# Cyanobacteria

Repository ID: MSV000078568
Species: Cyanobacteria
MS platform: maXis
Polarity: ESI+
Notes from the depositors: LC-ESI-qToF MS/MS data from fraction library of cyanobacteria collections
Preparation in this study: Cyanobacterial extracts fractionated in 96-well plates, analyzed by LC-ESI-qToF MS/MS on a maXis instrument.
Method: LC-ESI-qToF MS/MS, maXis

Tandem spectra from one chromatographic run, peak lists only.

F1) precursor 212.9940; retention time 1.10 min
mass = np.array([90.9828,97.9963,104.0317,104.8656,107.0015,116.0045,117.0036,132.0947,135.0525,137.0013,138.0009,146.0075,176.0088,177.0049])
h = np.array([5,18,7,6,33,25,7,5,4,100,6,54,30,6])

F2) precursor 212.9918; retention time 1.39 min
mass = np.array([89.9775,93.0443,96.0123,96.9976,97.9962,106.9989,116.0040,122.0750,131.9574,135.0610,137.0025,138.0032,142.0037,143.8858,146.0070,146.1601,147.0025,158.0143,162.0042,162.9554,175.0456,176.0065,210.9532])
h = np.array([8,6,10,7,34,24,14,7,10,7,100,12,7,8,60,7,11,8,7,8,9,24,6])

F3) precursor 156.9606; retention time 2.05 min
mass = np.array([90.9486,90.9865,97.9940,98.9913,99.9898,106.9628,107.0005,107.9985,108.9991,113.9625,114.0560,116.0057,116.9748,117.0039,125.0081,128.0232,129.0385,131.9758,133.0272,134.9787,137.0019,137.9998,138.9998,139.9646,146.0070,147.0083,148.0041,154.9672])
h = np.array([5,7,39,12,19,5,100,5,6,10,5,57,6,8,5,5,9,6,7,6,19,7,7,7,38,10,7,5])

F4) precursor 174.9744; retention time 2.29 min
mass = np.array([75.9316,97.9959,98.9920,99.9903,105.9788,106.8780,106.9993,107.9960,116.0050,117.0011,125.0145,125.9997,127.0070,127.0227,128.0790,132.0007,133.9763,134.9432,137.0007,138.0020,139.0027,143.0177,145.9840,146.0062,147.0036,148.0059,158.1163,174.9727])
h = np.array([6,96,22,6,5,6,76,6,100,15,7,5,6,5,5,6,5,6,42,10,5,5,10,77,16,7,5,5])

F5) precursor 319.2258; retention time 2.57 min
mass = np.array([102.9806,162.9732,163.9784,164.9718,168.9952,180.9579,180.9833,181.9873,198.9988,210.9758,212.8995,224.0975,238.9668,239.0991,240.9879,241.9917,242.0623,242.9828,244.1288,257.0406,274.0476,301.2233])
h = np.array([8,100,9,15,8,7,19,7,7,7,6,11,7,10,60,4,8,7,9,7,7,8])

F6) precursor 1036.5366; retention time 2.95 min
mass = np.array([137.1323,150.0957,243.1103,254.1108,273.1625,331.1743,374.1935,385.4523,420.1935,461.2492,468.1487,473.1958,480.0822,488.2928,526.7612,527.2642,527.7579,559.2568,611.3622,702.3339,709.3578,726.6268,728.3875,769.4417,992.5010,996.5398,998.3562,1036.5320])
h = np.array([7,7,8,8,9,9,8,7,7,10,7,12,7,9,12,7,9,7,9,7,7,7,10,7,8,8,8,100])

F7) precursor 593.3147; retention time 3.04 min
mass = np.array([109.0682,140.1076,141.1026,150.0900,168.1015,169.1043,251.1362,301.1498,334.1728,352.1920,401.1759,419.2627,436.2383,447.2005,465.2687,485.7566,493.7836,494.2828,519.3011,527.3195,543.2347,568.3227,582.3200,582.8217,583.3262,586.3041,586.8044,587.3036])
h = np.array([12,34,16,42,32,16,11,36,16,15,11,14,15,12,16,12,13,16,11,11,13,15,100,58,23,54,46,16])

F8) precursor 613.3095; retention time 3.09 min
mass = np.array([151.0944,208.0935,209.0983,227.9980,230.0019,273.1984,299.1443,301.1552,306.1410,349.6614,353.2973,372.6648,374.6860,406.6960,446.2063,500.7410,503.7648,517.7456,518.2491,518.6081,518.7479,520.7511,604.8025,608.2612,610.2978,610.8013,611.2895,613.3065])
h = np.array([24,12,10,11,13,10,10,28,10,11,10,17,10,14,10,10,10,40,57,10,23,15,13,12,100,42,21,70])

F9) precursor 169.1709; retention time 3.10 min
mass = np.array([50.8990,97.9938,107.0820,107.9817,113.1046,114.8797,116.0066,117.1002,134.9412,137.0601,144.9091,151.8047,156.0887,156.9601,160.0518,166.9886,167.0889,169.1699])
h = np.array([8,8,6,6,8,8,9,6,5,6,7,8,7,7,6,6,6,100])

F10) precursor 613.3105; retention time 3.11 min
mass = np.array([140.1068,150.0888,168.1013,230.1047,261.1186,301.1501,350.1675,370.1974,375.6924,383.6800,405.1471,447.2548,461.1989,517.7469,518.2452,518.7438,519.2386,521.2507,527.2047,593.2041,607.2621,608.7578,610.2990,610.8010,611.2969,611.7178,611.7978,613.3077])
h = np.array([16,15,11,11,8,14,12,8,9,8,9,8,8,37,28,11,18,8,9,10,12,11,98,100,31,9,18,87])

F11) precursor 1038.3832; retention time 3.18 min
mass = np.array([312.1484,365.2350,423.1512,438.2585,480.1281,501.2971,559.3074,573.2451,611.2959,625.2609,642.2264,675.2839,929.4000,940.3998,942.4599,943.4500,946.4321,958.4178,959.4230,960.4131,961.4021,964.4454,1010.3773,1018.4818,1020.4735,1021.4993,1036.4850,1038.3770])
h = np.array([8,7,8,7,11,7,7,17,7,7,7,8,9,10,26,14,10,56,30,16,7,42,7,7,7,9,17,100])

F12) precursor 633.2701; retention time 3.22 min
mass = np.array([140.1065,168.1038,169.1054,220.1087,224.1084,228.0088,230.0009,334.1785,436.2417,497.7441,529.7252,607.7678,614.2673,621.2784,621.7763,622.2731,622.7800,623.2779,623.7759,625.2589,625.7602,626.2576,626.7590,627.2587,630.2889,631.2791,631.3637,633.2684])
h = np.array([51,29,23,21,16,34,48,17,33,18,17,18,19,61,41,80,65,28,18,79,59,100,64,27,19,18,21,20])
